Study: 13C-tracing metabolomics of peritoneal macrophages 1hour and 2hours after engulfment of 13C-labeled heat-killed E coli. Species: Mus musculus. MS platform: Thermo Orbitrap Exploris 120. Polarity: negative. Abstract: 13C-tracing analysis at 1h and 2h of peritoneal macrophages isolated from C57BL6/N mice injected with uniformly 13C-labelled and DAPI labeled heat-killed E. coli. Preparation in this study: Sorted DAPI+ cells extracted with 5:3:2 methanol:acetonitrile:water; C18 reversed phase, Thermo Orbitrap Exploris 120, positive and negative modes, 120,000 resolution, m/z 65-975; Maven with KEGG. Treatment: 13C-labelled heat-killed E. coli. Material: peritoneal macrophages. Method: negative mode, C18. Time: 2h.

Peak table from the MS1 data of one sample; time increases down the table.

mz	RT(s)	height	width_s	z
712.487	222	1.9e5	2	-
468.136	222	1.8e5	1	-
121.030	222	1.7e5	6	-
647.466	222	1.7e5	2	-
509.342	222	1.7e5	1	-
673.482	222	1.7e5	2	-
407.266	222	1.6e5	5	-
701.513	222	1.6e5	3	-
292.892	222	1.5e5	1	-
310.902	222	1.5e5	2	-
758.498	222	1.4e5	1	-
115.040	222	1.3e5	9	-
306.197	222	1.3e5	4	-
738.540	222	1.2e5	9	-
774.529	222	1.2e5	1	-
821.629	222	1.2e5	4	-
221.067	222	1.1e5	9	-
239.094	222	1.1e5	6	-
451.291	222	1.1e5	4	-
886.553	222	1.0e5	2	-
808.513	222	1.0e5	2	-
308.099	222	1.0e5	4	-
853.510	222	9.5e4	1	-
371.138	222	9.0e4	2	-
863.564	222	8.9e4	2	-
265.947	222	8.1e4	4	-
838.955	223	3.9e5	2	2
762.529	223	3.7e5	2	1
871.691	223	3.4e5	3	1
341.109	223	3.3e5	2	-
75.009	223	3.3e5	2	-
792.576	223	3.0e5	3	1
829.973	223	2.6e5	3	2
389.293	223	2.4e5	4	-
734.498	223	2.3e5	2	-
470.152	223	2.3e5	1	-
835.973	223	2.3e5	2	2
389.296	223	2.2e5	3	-
825.949	223	2.1e5	2	2
208.935	223	2.1e5	4	-
